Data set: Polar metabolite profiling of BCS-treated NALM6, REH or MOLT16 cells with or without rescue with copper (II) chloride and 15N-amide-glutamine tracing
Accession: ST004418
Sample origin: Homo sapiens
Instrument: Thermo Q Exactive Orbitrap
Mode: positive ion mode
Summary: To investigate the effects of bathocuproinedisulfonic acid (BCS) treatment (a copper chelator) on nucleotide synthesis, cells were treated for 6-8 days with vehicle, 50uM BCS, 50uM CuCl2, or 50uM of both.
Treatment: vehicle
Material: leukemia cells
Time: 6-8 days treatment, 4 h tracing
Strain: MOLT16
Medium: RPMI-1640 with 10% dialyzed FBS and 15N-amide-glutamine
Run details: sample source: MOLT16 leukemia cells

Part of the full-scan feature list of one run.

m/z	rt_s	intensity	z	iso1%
367.133	493	1.6e5	-	-
498.109	493	1.5e5	-	-
95.060	493	1.5e5	-	-
149.035	494	6.5e5	-	-
216.050	494	5.9e5	-	-
109.040	494	3.7e5	-	-
81.045	494	2.3e5	-	-
264.107	494	2.1e5	-	-
168.043	494	2.0e5	-	-
286.102	496	7.6e5	-	-
247.057	496	6.9e5	-	-
203.074	496	4.5e5	-	-
272.087	496	3.2e5	-	-
203.080	496	2.6e5	-	-
231.110	496	2.6e5	-	-
177.088	496	2.3e5	-	-
306.013	496	2.2e5	-	-
291.118	496	2.1e5	-	-
442.108	496	1.7e5	-	-
117.102	496	1.7e5	-	-
397.133	496	1.5e5	-	-
322.112	496	1.5e5	-	-
88.039	496	1.5e5	-	-
160.061	497	8.5e5	-	-
260.076	497	8.1e5	-	-
172.061	497	6.9e5	-	-
295.112	497	5.3e5	-	-
269.076	497	5.0e5	-	-
262.102	497	4.4e5	-	-
192.062	497	3.9e5	-	-
347.087	497	3.7e5	-	-
238.082	497	2.4e5	-	-
454.118	497	2.3e5	-	-
438.099	497	1.9e5	-	-
202.083	497	1.6e5	-	-
427.097	497	1.5e5	-	-
305.001	498	4.2e5	-	-
332.108	498	3.8e5	-	-
372.139	498	2.6e5	-	-
318.092	498	2.3e5	-	-
487.141	498	1.5e5	-	-
364.097	500	8.4e5	-	-
143.045	500	6.0e5	-	-
303.048	500	5.5e5	-	-
472.109	500	5.2e5	-	-
199.072	500	5.1e5	-	-
331.043	500	4.4e5	-	-
376.133	500	4.2e5	-	-
359.038	500	3.9e5	-	-
112.039	500	3.8e5	-	-
290.098	500	3.6e5	-	-
383.091	500	3.2e5	-	-
500.106	500	2.9e5	-	-
326.088	500	2.5e5	-	-
215.103	500	2.4e5	-	-
334.112	500	2.1e5	-	-
415.080	500	1.8e5	-	-
364.123	500	1.7e5	-	-
314.097	500	1.6e5	-	-
227.103	500	1.4e5	-	-
194.118	500	1.4e5	-	-
407.020	500	1.3e5	-	-
259.092	501	5.9e5	-	-
336.072	501	3.7e5	-	-
298.093	501	3.3e5	-	-
181.061	501	3.3e5	-	-
300.993	501	3.3e5	-	-
523.105	501	1.3e5	-	-
170.118	501	1.3e5	-	-
399.086	503	4.7e5	-	-
193.048	503	4.4e5	-	-
332.096	503	3.3e5	-	-
349.086	503	2.7e5	-	-
378.102	503	2.3e5	-	-
177.051	503	2.1e5	-	-
192.121	503	1.8e5	-	-
125.035	503	1.6e5	-	-
319.123	504	8.5e5	-	-
301.102	504	2.7e5	-	-
373.122	504	2.5e5	-	-
666.131	504	2.3e5	-	-
451.119	504	1.7e5	-	-
330.128	504	1.6e5	-	-
249.060	504	1.6e5	-	-
190.072	506	8.5e5	-	-
277.128	506	5.8e5	-	-
381.053	506	4.8e5	-	-
332.060	506	3.9e5	-	-
408.132	506	2.4e5	-	-
550.116	506	2.3e5	-	-
278.105	506	1.8e5	-	-
420.318	506	1.4e5	-	-
463.119	507	5.4e5	-	-
285.070	507	3.9e5	-	-
356.107	507	3.4e5	-	-
241.082	507	3.0e5	-	-
349.075	507	2.2e5	-	-
357.080	507	2.2e5	-	-
513.120	507	2.1e5	-	-
158.165	507	1.5e5	-	-
138.019	507	1.4e5	-	-
276.195	507	1.4e5	-	-
315.080	509	6.9e5	-	-
234.097	509	6.7e5	-	-
204.050	509	5.5e5	-	-
216.087	509	5.5e5	-	-
140.034	509	4.8e5	-	-
397.072	509	3.7e5	-	-
195.062	509	3.5e5	-	-
232.093	509	3.1e5	-	-
380.117	509	2.7e5	-	-
146.165	509	2.7e5	-	-
358.054	509	2.6e5	-	-
233.113	509	2.3e5	-	-
160.024	509	2.3e5	-	-
214.083	509	2.0e5	-	-
313.102	509	1.8e5	-	-
410.082	510	8.2e5	1	24
261.071	510	8.0e5	-	-
291.081	510	4.6e5	-	-
147.040	510	3.3e5	-	-
253.081	510	1.4e5	-	-
150.076	512	8.1e5	-	-
333.092	512	7.6e5	-	-
288.070	512	7.1e5	-	-
291.051	512	5.3e5	-	-
228.062	512	5.0e5	-	-
344.057	512	4.5e5	-	-
337.030	512	4.3e5	-	-
183.077	512	4.1e5	-	-
345.103	512	3.8e5	-	-
346.123	512	3.6e5	-	-
363.083	512	3.3e5	-	-
200.056	512	3.0e5	-	-
308.077	512	3.0e5	-	-
234.076	512	2.9e5	-	-
234.061	512	2.8e5	-	-
337.075	512	2.7e5	-	-
392.117	512	2.5e5	-	-
385.086	512	2.3e5	-	-
445.107	512	2.1e5	-	-
482.095	512	2.1e5	-	-
270.060	512	2.0e5	-	-
240.098	512	2.0e5	-	-
338.340	512	2.0e5	-	-
320.096	512	2.0e5	-	-
279.058	512	1.9e5	-	-
314.097	512	1.8e5	-	-
352.086	512	1.7e5	-	-
222.061	512	1.7e5	-	-
230.006	512	1.6e5	-	-
150.027	512	1.6e5	-	-
401.213	512	1.5e5	-	-
302.097	513	8.0e5	-	-
146.045	513	7.7e5	-	-
318.080	513	6.8e5	-	-
346.056	513	6.7e5	-	-
128.034	513	6.3e5	-	-
243.061	513	5.2e5	-	-
223.092	513	4.9e5	-	-
368.038	513	4.3e5	-	-
176.056	513	3.9e5	-	-
513.147	513	3.9e5	-	-
286.054	513	3.8e5	-	-
464.083	513	3.8e5	-	-
239.139	513	3.5e5	-	-
144.029	513	3.5e5	-	-
158.045	513	3.3e5	-	-
274.092	513	3.1e5	-	-
280.102	513	3.0e5	-	-
267.118	513	2.8e5	-	-
357.072	513	2.7e5	-	-
186.040	513	2.6e5	-	-
129.018	513	2.6e5	-	-
433.091	513	2.5e5	-	-
345.041	513	2.5e5	-	-
313.033	513	2.4e5	-	-
118.050	513	2.3e5	-	-
312.091	513	2.1e5	-	-
284.097	513	2.0e5	-	-
386.048	513	1.9e5	-	-
362.107	513	1.9e5	-	-
178.035	513	1.8e5	-	-
167.034	513	1.8e5	-	-
407.080	513	1.6e5	-	-
246.108	513	1.5e5	-	-
545.127	513	1.5e5	-	-
265.102	514	8.8e5	-	-
255.059	514	6.0e5	-	-
147.077	514	4.8e5	-	-
218.066	514	4.5e5	-	-
364.067	514	4.3e5	-	-
337.087	514	4.0e5	-	-
297.068	514	3.7e5	-	-
469.039	514	3.1e5	-	-
291.068	514	2.7e5	-	-
488.151	514	2.6e5	-	-
189.051	514	2.5e5	-	-
354.102	514	2.4e5	-	-
345.091	514	2.3e5	-	-
